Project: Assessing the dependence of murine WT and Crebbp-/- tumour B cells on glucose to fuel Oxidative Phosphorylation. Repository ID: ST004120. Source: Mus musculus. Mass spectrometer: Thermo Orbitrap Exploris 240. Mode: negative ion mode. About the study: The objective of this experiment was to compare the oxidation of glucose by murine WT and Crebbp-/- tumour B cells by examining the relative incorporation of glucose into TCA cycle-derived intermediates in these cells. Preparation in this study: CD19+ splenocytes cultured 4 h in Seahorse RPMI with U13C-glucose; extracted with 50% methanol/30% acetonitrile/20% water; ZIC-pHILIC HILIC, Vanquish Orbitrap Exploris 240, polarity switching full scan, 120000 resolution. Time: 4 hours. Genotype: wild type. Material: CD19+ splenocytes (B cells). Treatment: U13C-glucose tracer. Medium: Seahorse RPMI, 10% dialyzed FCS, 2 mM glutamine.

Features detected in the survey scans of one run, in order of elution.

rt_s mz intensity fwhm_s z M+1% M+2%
910 310.935 4.0e5 11 - - -
910 704.106 2.9e5 12 - - -
910 389.877 2.6e5 8 - - -
910 760.094 2.3e5 10 - - -
910 803.069 2.2e5 12 - - -
910 810.071 2.2e5 6 - - -
910 711.434 2.2e5 13 - - -
910 852.719 2.0e5 17 - - -
910 109.041 1.6e5 6 - - -
910 362.891 1.6e5 7 - - -
910 668.784 1.5e5 10 - - -
910 354.892 1.5e5 12 - - -
910 694.806 1.3e5 7 - - -
910 79.863 1.3e5 15 - - -
910 203.987 9.3e4 8 - - -
910 522.863 8.3e4 7 - - -
910 697.105 8.2e4 16 - - -
910 124.040 7.3e4 37 - - -
910 454.876 6.9e4 9 - - -
911 652.789 5.8e5 10 - - -
911 73.030 5.8e5 12 - - -
911 844.719 5.4e5 22 1 43 -
911 590.815 5.3e5 9 - - -
911 242.948 4.6e5 9 - - -
911 719.262 4.1e5 18 - - -
911 666.281 4.0e5 16 2 58 -
911 749.761 3.9e5 18 - - -
911 780.762 3.6e5 13 - - -
911 772.245 3.1e5 18 - - -
911 633.294 2.6e5 19 2 74 -
911 568.833 2.6e5 7 - - -
911 674.797 2.5e5 9 - - -
911 739.258 2.3e5 19 - - -
911 580.312 2.0e5 18 2 67 -
911 717.446 2.0e5 13 - - -
911 825.227 2.0e5 17 - - -
911 752.767 1.9e5 18 - - -
911 727.779 1.9e5 7 - - -
911 187.955 1.8e5 13 - - -
911 303.909 1.7e5 11 - - -
911 632.806 1.7e5 12 2 53 -
911 164.978 1.6e5 11 - - -
911 180.926 1.5e5 11 - - -
911 253.927 1.4e5 11 - - -
911 293.920 1.4e5 11 - - -
911 800.770 1.3e5 11 - - -
911 256.927 1.3e5 14 - - -
911 387.878 1.3e5 10 - - -
911 708.271 1.3e5 12 - - -
911 335.398 1.3e5 10 - - -
911 473.859 1.2e5 8 - - -
911 789.779 1.1e5 6 - - -
911 359.891 1.1e5 14 - - -
911 286.891 1.0e5 11 - - -
911 420.864 9.3e4 9 - - -
911 692.782 8.4e4 12 - - -
911 750.262 8.4e4 12 - - -
911 515.850 8.2e4 7 - - -
911 70.311 7.9e4 18 - - -
911 332.901 6.8e4 19 - - -
911 100.004 6.4e4 54 - - -
911 602.808 6.4e4 13 - - -
911 150.963 5.1e4 7 - - -
911 154.051 4.4e4 14 - - -
912 696.779 4.8e5 9 - - -
912 356.904 3.2e5 9 - - -
912 621.815 2.9e5 11 - - -
912 154.994 2.5e5 16 - - -
912 416.899 2.4e5 11 - - -
912 82.975 2.2e5 12 - - -
912 115.001 2.1e5 16 - - -
912 124.002 2.0e5 18 - - -
912 91.637 1.9e5 15 - - -
912 312.011 1.9e5 16 - - -
912 266.929 1.8e5 18 - - -
912 774.749 1.7e5 20 - - -
912 838.391 1.7e5 20 3 82 -
912 730.784 1.5e5 12 - - -
912 83.725 1.5e5 7 - - -
912 82.974 1.4e5 12 - - -
912 526.841 1.4e5 10 - - -
912 747.788 1.2e5 12 - - -
912 811.762 1.2e5 14 - - -
912 652.814 1.2e5 12 - - -
912 73.726 1.2e5 8 - - -
912 99.006 1.2e5 13 - - -
912 808.755 1.1e5 8 - - -
912 165.973 1.1e5 9 - - -
912 352.945 9.1e4 12 - - -
912 183.984 9.0e4 10 - - -
912 689.786 7.6e4 12 - - -
912 775.084 7.6e4 12 - - -
912 203.087 5.1e4 12 - - -
912 168.973 4.8e4 10 - - -
913 204.971 5.5e5 14 - - -
913 246.942 4.5e5 12 - - -
913 560.316 4.0e5 8 2 38 -
913 686.276 3.1e5 21 - - -
913 190.944 3.0e5 12 - - -
913 895.368 2.4e5 10 - - -
913 100.002 2.4e5 11 - - -
913 315.402 2.0e5 7 2 54 -
913 769.770 1.8e5 19 2 49 -
913 136.983 1.8e5 11 - - -
913 188.934 1.7e5 11 - - -
913 226.929 1.6e5 10 - - -
913 864.718 1.6e5 13 - - -
913 246.898 1.5e5 8 - - -
913 296.919 1.5e5 7 - - -
913 93.001 1.4e5 652 - - -
913 282.940 1.2e5 10 - - -
913 163.994 1.1e5 9 - - -
913 399.884 1.1e5 8 - - -
913 244.963 1.0e5 6 - - -
913 110.216 7.6e4 6 - - -
913 86.972 7.0e4 8 - - -
913 78.229 5.3e4 5 - - -
914 789.404 6.1e5 18 - - -
914 480.853 6.0e5 10 - - -
914 732.091 5.9e5 15 - - -
914 526.829 5.3e5 20 - - -
914 601.806 5.1e5 18 - - -
914 270.942 4.8e5 12 - - -
914 228.924 4.2e5 7 - - -
914 228.939 4.0e5 11 - - -
914 760.752 3.9e5 22 - - -
914 376.907 3.5e5 10 - - -
914 643.797 3.4e5 12 - - -
914 758.753 3.4e5 14 1 21 -
914 182.989 2.9e5 11 - - -
914 739.759 2.7e5 18 - - -
914 866.716 2.6e5 12 - - -
914 400.885 2.6e5 10 - - -
914 294.892 2.1e5 7 - - -
914 684.107 2.0e5 11 - - -
914 190.955 2.0e5 12 - - -
914 228.941 2.0e5 9 - - -
914 122.971 1.9e5 11 - - -
914 122.965 1.9e5 12 - - -
914 200.957 1.9e5 5 - - -
914 663.806 1.8e5 16 - - -
914 400.881 1.7e5 11 - - -
914 830.737 1.6e5 7 - - -
914 294.915 1.5e5 7 - - -
914 719.095 1.5e5 16 - - -
914 705.797 1.5e5 12 - - -
914 122.971 1.4e5 10 - - -
914 100.218 1.4e5 9 - - -
914 610.824 1.4e5 5 - - -
914 874.045 1.4e5 14 - - -
914 816.083 1.3e5 13 - - -
914 878.209 1.2e5 18 - - -
914 782.410 1.1e5 6 - - -
914 586.818 1.0e5 7 - - -
914 844.077 1.0e5 8 - - -
914 74.962 9.9e4 12 - - -
914 94.066 6.0e4 23 - - -
914 644.299 5.3e4 17 - - -
914 724.773 3.5e5 12 - - -
914 788.088 3.0e5 6 - - -
914 719.764 2.9e5 16 - - -
914 167.961 2.7e5 15 - - -
914 716.788 1.9e5 13 - - -
914 655.290 1.8e5 11 - - -
914 823.410 1.7e5 7 - - -
914 845.392 1.6e5 6 3 146 -
914 482.871 1.4e5 11 - - -
914 676.112 1.4e5 7 - - -
914 462.868 1.3e5 10 - - -
914 168.962 1.2e5 14 - - -
914 374.890 1.2e5 12 - - -
914 860.714 1.1e5 9 - - -
914 84.991 1.1e5 11 - - -
914 73.976 1.0e5 22 - - -
914 710.117 9.5e4 11 - - -
914 269.958 9.4e4 8 - - -
914 166.066 8.7e4 6 - - -
914 836.748 7.7e4 12 - - -
914 402.883 7.6e4 12 - - -
914 83.014 6.5e4 11 - - -
915 860.047 4.8e5 19 - - -
915 98.025 4.0e5 213 - - -
915 162.965 3.3e5 6 - - -
915 813.734 3.2e5 21 - - -
915 897.703 2.8e5 9 - - -
915 754.417 2.6e5 11 3 77 -
915 614.801 2.0e5 10 - - -
915 71.011 1.9e5 17 - - -
915 767.749 1.7e5 14 - - -
915 537.832 1.6e5 5 - - -
915 738.112 1.3e5 22 - - -
915 758.778 1.2e5 19 - - -
915 454.352 1.0e5 11 2 79 -
915 711.768 7.2e4 12 - - -
915 134.973 6.4e4 11 - - -
916 767.413 4.9e5 19 - - -
916 579.824 1.9e5 12 - - -
916 845.223 1.6e5 11 - - -
916 803.403 1.3e5 6 - - -
916 165.058 1.2e5 69 - - -
916 114.056 7.1e4 14 - - -
916 747.423 5.5e4 7 - - -
917 162.967 1.0e5 7 - - -
917 747.089 8.2e4 7 - - -
917 818.065 6.3e4 7 - - -
918 817.732 1.0e5 9 - - -
918 697.439 7.7e4 6 - - -
918 102.038 5.8e4 7 - - -
918 116.035 5.3e4 255 - - -
918 77.015 3.6e4 19 - - -
919 725.107 9.1e4 18 - - -
919 814.236 7.6e4 6 - - -
919 747.742 4.1e4 9 - - -
919 199.170 4.0e4 13 - - -
920 822.752 1.3e5 21 - - -
920 417.855 7.9e4 11 - - -
920 704.441 5.5e4 6 - - -
920 284.268 3.8e4 32 - - -
921 773.404 6.7e4 5 - - -
921 879.369 3.4e4 7 - - -
922 116.929 3.5e5 4 - - -
922 194.906 2.9e5 6 - - -
922 808.060 8.5e4 5 - - -
922 757.748 7.6e4 6 - - -
922 716.757 5.9e4 6 - - -
922 558.817 5.3e4 6 - - -
922 452.852 5.1e4 7 - - -
922 505.834 5.0e4 6 - - -
922 503.823 4.6e4 6 - - -
922 250.037 4.4e4 9 - - -
922 134.047 3.6e4 143 - - -
922 272.019 3.5e4 7 - - -
923 794.728 1.3e5 5 - - -
923 724.086 8.5e4 6 - - -
923 759.407 7.7e4 5 - - -
923 556.805 7.1e4 7 - - -
923 449.843 6.0e4 10 - - -
923 576.802 5.9e4 6 - - -
923 419.866 5.7e4 7 - - -
923 752.078 5.4e4 4 - - -
923 386.880 4.4e4 6 - - -
923 478.858 4.4e4 7 - - -
923 787.400 4.0e4 6 - - -
924 726.748 2.2e5 7 - - -
924 662.774 1.4e5 6 - - -
924 830.050 1.3e5 7 - - -
924 832.712 1.3e5 6 - - -
924 799.726 1.3e5 6 1 44 -
924 609.792 1.1e5 5 - - -
924 737.415 9.4e4 10 - - -
924 865.371 8.4e4 4 - - -
924 822.722 8.4e4 6 - - -
924 810.731 7.8e4 6 - - -
924 688.764 7.8e4 6 - - -
924 715.754 6.2e4 14 - - -
924 651.783 6.1e4 4 - - -
924 874.702 6.0e4 6 - - -
924 621.285 5.5e4 6 2 82 -
924 134.986 5.0e4 13 - - -
924 523.820 4.6e4 7 - - -
924 470.837 3.7e4 4 - - -
925 640.779 2.6e5 6 1 26 -
925 673.766 2.5e5 7 - - -
925 567.801 2.4e5 6 - - -
925 693.761 2.2e5 6 1 32 -
925 779.730 2.2e5 6 - - -
925 746.743 1.7e5 6 - - -
925 587.798 1.7e5 6 - - -
925 461.837 1.3e5 6 - - -
925 768.738 1.1e5 9 - - -
925 885.694 1.1e5 4 - - -
925 821.720 6.4e4 5 - - -
925 704.765 6.0e4 6 - - -
925 727.250 4.7e4 5 - - -
925 674.268 4.5e4 5 - - -
925 764.733 3.7e4 5 - - -
926 355.873 5.9e5 7 - - -
926 375.869 5.2e5 6 - - -
926 840.699 4.1e5 6 1 8 11
926 620.783 3.3e5 7 1 14 -
926 734.735 2.7e5 6 - - -
926 681.753 1.9e5 5 - - -
926 648.766 1.3e5 5 - - -
926 342.883 1.1e5 6 - - -
926 754.729 1.0e5 4 - - -
926 409.356 8.5e4 6 - - -
926 670.760 8.4e4 6 - - -
926 787.716 7.7e4 4 - - -
926 115.004 6.6e4 25 - - -
926 668.763 6.6e4 6 - - -
926 534.815 6.2e4 6 - - -
926 617.779 5.9e4 5 - - -
926 356.374 5.8e4 5 - - -
926 818.716 5.6e4 4 - - -
926 564.792 5.5e4 4 - - -
926 376.371 5.1e4 4 - - -
926 372.860 3.2e4 5 - - -
926 456.834 5.2e5 7 - - -
926 628.771 5.0e5 6 1 14 -
926 522.806 4.8e5 7 - - -
926 562.799 2.6e5 7 - - -
926 856.673 2.3e5 6 - - -
926 701.748 1.5e5 4 1 40 -
926 689.740 1.4e5 4 - - -
926 575.788 1.3e5 5 - - -
926 595.785 1.2e5 5 - - -
926 603.771 9.4e4 5 - - -
926 742.721 8.2e4 5 - - -
926 200.119 6.7e4 92 - - -
926 418.839 5.5e4 8 - - -
926 740.748 4.5e4 4 - - -
926 417.343 4.2e4 6 - - -
926 731.729 3.7e4 4 - - -
926 405.846 3.6e4 6 - - -
926 606.788 3.6e4 6 - - -
926 458.832 3.3e4 5 - - -
927 383.856 2.2e5 6 - - -
927 750.709 1.6e5 6 - - -
927 636.757 1.3e5 5 1 25 -
927 583.775 1.0e5 4 - - -
927 469.824 1.0e5 5 - - -
927 500.824 9.8e4 7 - - -
927 302.891 7.3e4 7 - - -
927 656.753 7.2e4 4 - - -
927 120.972 7.0e4 229 - - -
927 625.765 6.8e4 4 - - -
927 686.734 6.5e4 4 - - -
927 705.714 6.2e4 4 - - -
927 684.738 5.0e4 4 - - -
927 580.768 4.3e4 4 - - -
928 472.808 3.8e5 6 - - -
928 424.829 3.8e5 6 1 21 -
928 538.780 3.4e5 6 - - -
928 644.745 3.4e5 5 - - -
928 363.860 3.3e5 6 1 9 -
928 578.773 1.8e5 6 - - -
928 872.647 1.5e5 4 - - -
928 766.683 1.4e5 5 - - -
928 391.843 9.7e4 6 - - -
928 477.811 9.1e4 5 - - -
928 599.749 8.8e4 4 - - -
928 284.898 8.3e4 8 - - -
928 611.758 8.0e4 4 - - -
928 591.762 7.9e4 4 - - -
928 622.763 4.6e4 4 - - -
928 702.707 4.5e4 4 - - -
928 540.778 4.0e4 6 - - -
928 596.743 3.9e4 5 - - -
928 700.710 3.9e4 5 - - -
928 758.696 3.7e4 4 - - -
928 747.704 3.7e4 4 - - -
928 394.860 3.2e4 4 - - -
928 328.888 3.2e4 7 - - -
929 116.929 5.6e5 4 - - -
929 194.906 3.3e5 4 - - -
929 660.718 2.2e5 6 - - -
929 371.846 2.0e5 5 1 24 -
929 74.025 1.4e5 100 - - -
929 782.657 1.3e5 5 - - -
929 516.798 1.2e5 6 - - -
929 652.732 1.0e5 4 - - -
929 485.798 9.3e4 4 - - -
929 493.785 8.5e4 5 - - -
929 888.621 8.4e4 5 - - -
929 368.842 8.3e4 8 - - -
929 607.736 6.7e4 3 - - -
929 474.806 5.8e4 6 - - -
929 352.868 4.9e4 6 - - -
929 649.727 4.6e4 4 - - -
929 288.896 4.2e4 7 - - -
929 710.699 3.6e4 7 - - -
929 616.755 3.2e4 4 - - -
930 366.844 6.3e5 8 - - -
930 178.934 6.2e5 13 - - -
930 554.754 2.6e5 7 - - -
930 440.803 2.0e5 6 1 28 -
930 532.772 1.6e5 7 - - -
930 676.693 1.5e5 5 - - -
930 594.747 1.3e5 5 - - -
930 379.833 1.1e5 6 - - -
930 387.820 7.3e4 5 - - -
930 638.737 5.8e4 5 - - -
930 410.834 5.7e4 5 - - -
930 501.772 5.5e4 6 1 49 -
930 180.932 5.5e4 10 - - -
930 490.781 5.4e4 6 - - -
930 399.830 5.3e4 5 - - -
930 556.752 5.0e4 4 - - -
930 615.723 4.9e4 5 - - -
930 388.852 3.4e4 12 - - -
931 488.782 2.4e5 7 - - -
931 156.952 2.1e5 14 - - -
931 798.631 1.0e5 6 - - -
931 814.605 1.0e5 6 - - -
931 610.721 8.8e4 6 - - -
931 426.808 8.0e4 19 - - -
931 304.870 7.4e4 19 - - -
931 654.711 6.7e4 7 - - -
931 509.759 5.9e4 5 - - -
931 623.710 5.0e4 4 - - -
